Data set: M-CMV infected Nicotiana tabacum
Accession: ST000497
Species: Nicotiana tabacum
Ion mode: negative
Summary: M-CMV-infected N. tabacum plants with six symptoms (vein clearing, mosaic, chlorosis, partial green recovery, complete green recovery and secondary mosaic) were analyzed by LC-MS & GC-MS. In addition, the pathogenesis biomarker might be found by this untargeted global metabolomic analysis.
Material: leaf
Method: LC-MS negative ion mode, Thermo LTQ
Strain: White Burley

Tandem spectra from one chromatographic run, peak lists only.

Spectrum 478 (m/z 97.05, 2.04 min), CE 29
       m/z intensidad
     52.66          4
     96.75        100

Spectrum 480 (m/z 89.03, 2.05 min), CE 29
       m/z intensidad
     58.95          1
     88.69        100

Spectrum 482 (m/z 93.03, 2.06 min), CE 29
       m/z intensidad
     61.01          1
     61.93          1
     92.77        100

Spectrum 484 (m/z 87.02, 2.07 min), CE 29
       m/z intensidad
     85.75          6
     86.83        100

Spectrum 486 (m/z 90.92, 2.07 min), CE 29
       m/z intensidad
     90.04         10
     90.74        100

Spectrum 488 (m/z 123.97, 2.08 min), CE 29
       m/z intensidad
     61.67        100
     79.21         22
     79.86         55
    104.69          9
    123.84         25

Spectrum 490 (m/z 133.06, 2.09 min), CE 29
       m/z intensidad
    114.92          6
    132.97        100

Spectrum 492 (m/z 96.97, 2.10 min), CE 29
       m/z intensidad
     52.77          3
     96.71        100

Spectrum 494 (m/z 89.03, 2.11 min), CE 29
       m/z intensidad
     58.99          1
     88.84        100

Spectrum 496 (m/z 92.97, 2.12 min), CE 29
       m/z intensidad
     91.81          8
     92.79        100

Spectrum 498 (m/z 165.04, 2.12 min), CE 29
       m/z intensidad
     59.61          5
     73.88         10
     74.92          5
     92.78         11
     99.79          3
    100.97          9
    101.86         15
    103.02          3
    109.73          4
    118.52          6
    120.13          8
    120.90         27
    121.85          4
    133.00         16
    133.92          8
    135.05          6
    136.02         25
    136.91         27
    146.86        100
    148.13         12
    148.95         25
    150.10          5
    165.10         28

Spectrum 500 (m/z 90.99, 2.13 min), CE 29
       m/z intensidad
     89.90         10
     90.68        100

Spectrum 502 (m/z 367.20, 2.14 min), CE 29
       m/z intensidad
    190.95        100
    191.98          5
    193.07          7

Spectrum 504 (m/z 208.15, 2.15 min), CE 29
       m/z intensidad
    119.04          5
    119.92         21
    120.88          9
    145.05          4
    146.09          8
    163.90        100
    190.00          7
    208.11         15

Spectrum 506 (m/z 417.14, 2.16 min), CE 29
       m/z intensidad
    208.05        100

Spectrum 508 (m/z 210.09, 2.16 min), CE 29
       m/z intensidad
    119.86         11
    120.96         19
    122.02          8
    145.93          5
    146.92          8
    163.93         18
    164.88        100
    166.06          5
    189.96          4
    190.97          9

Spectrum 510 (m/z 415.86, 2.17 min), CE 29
       m/z intensidad
    161.95          5
    206.01         74
    206.99         83
    208.03        100
    209.09          6
    327.35          5
    328.22         15
    371.16         15
    372.18          6
    397.29         15

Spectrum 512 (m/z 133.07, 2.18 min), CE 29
       m/z intensidad
    114.83         13
    115.86          1
    132.90        100

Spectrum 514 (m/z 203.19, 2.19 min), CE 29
       m/z intensidad
    115.97         27
    141.92         11
    158.85        100
    160.01         11
    185.88         10

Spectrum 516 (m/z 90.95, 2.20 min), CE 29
       m/z intensidad
     77.02          1
     90.81        100

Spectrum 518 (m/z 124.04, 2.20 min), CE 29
       m/z intensidad
     61.68        100
     79.60         75
    104.84          4
    123.76         21

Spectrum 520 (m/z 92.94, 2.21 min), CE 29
       m/z intensidad
     73.08          1
     92.71        100

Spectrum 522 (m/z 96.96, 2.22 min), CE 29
       m/z intensidad
     52.69          2
     96.72        100

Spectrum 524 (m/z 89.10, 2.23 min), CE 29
       m/z intensidad
     87.68          7
     88.67        100

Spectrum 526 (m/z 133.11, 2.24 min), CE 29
       m/z intensidad
     86.90          1
    114.78          7
    132.87        100

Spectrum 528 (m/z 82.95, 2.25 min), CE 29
       m/z intensidad
     82.75        100

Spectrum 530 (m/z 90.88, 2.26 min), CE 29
       m/z intensidad
     76.92          1
     89.13          1
     90.82        100

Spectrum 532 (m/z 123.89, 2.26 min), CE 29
       m/z intensidad
     61.69        100
     79.58         70
    104.86          4
    123.84         16

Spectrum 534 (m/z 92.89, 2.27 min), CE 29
       m/z intensidad
     61.98          1
     92.85        100

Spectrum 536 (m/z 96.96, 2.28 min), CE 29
       m/z intensidad
     52.79          3
     96.72        100

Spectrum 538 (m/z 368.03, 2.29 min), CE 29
       m/z intensidad
    160.85          5
    178.92        100
    250.31          5
    251.05          3
    350.05         70

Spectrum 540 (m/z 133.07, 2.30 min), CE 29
       m/z intensidad
    114.78          8
    132.86        100

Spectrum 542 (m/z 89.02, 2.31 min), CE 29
       m/z intensidad
     60.03          1
     76.92          1
     88.69        100

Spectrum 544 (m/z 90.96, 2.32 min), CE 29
       m/z intensidad
     72.89          1
     76.95          1
     90.77        100

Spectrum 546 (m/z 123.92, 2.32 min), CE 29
       m/z intensidad
     61.77        100
     79.57         77
    104.86          7
    123.92         28

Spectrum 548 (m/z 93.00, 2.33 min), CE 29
       m/z intensidad
     91.79          7
     92.88        100

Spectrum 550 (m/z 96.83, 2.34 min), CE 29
       m/z intensidad
     52.63          3
     96.72        100

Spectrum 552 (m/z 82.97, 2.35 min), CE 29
       m/z intensidad
     82.80        100

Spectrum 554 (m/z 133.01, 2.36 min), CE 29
       m/z intensidad
    100.92          1
    114.79          7
    132.89        100

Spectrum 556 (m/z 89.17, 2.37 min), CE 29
       m/z intensidad
     87.90          6
     88.74        100

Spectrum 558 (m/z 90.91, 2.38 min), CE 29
       m/z intensidad
     71.90          1
     90.66        100

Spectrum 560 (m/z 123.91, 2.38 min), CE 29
       m/z intensidad
     61.68        100
     79.66         83
    104.08          3
    104.82          6
    123.80         33

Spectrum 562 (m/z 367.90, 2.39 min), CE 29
       m/z intensidad
    179.00          8
    349.58         18
    350.19        100

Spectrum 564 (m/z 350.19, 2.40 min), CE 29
       m/z intensidad
    112.90         12
    118.84         15
    130.75          5
    143.05         18
    160.93         16
    169.98          6
    178.92        100

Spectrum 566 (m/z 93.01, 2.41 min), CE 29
       m/z intensidad
     92.75        100

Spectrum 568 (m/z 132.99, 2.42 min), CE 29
       m/z intensidad
    104.95          1
    114.78          8
    118.84          1
    132.80        100

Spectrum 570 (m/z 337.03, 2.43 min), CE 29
       m/z intensidad
    162.80          6
    172.97         13
    191.00        100

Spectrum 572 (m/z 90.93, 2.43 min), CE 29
       m/z intensidad
     89.88         10
     90.88        100

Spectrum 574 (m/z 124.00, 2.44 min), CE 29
       m/z intensidad
     59.73          4
     61.61        100
     79.59         92
    104.93          6
    123.84         32

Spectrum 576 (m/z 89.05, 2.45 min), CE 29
       m/z intensidad
     87.71          8
     88.74        100

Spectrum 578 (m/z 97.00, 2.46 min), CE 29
       m/z intensidad
     52.75          3
     78.92          1
     96.70        100
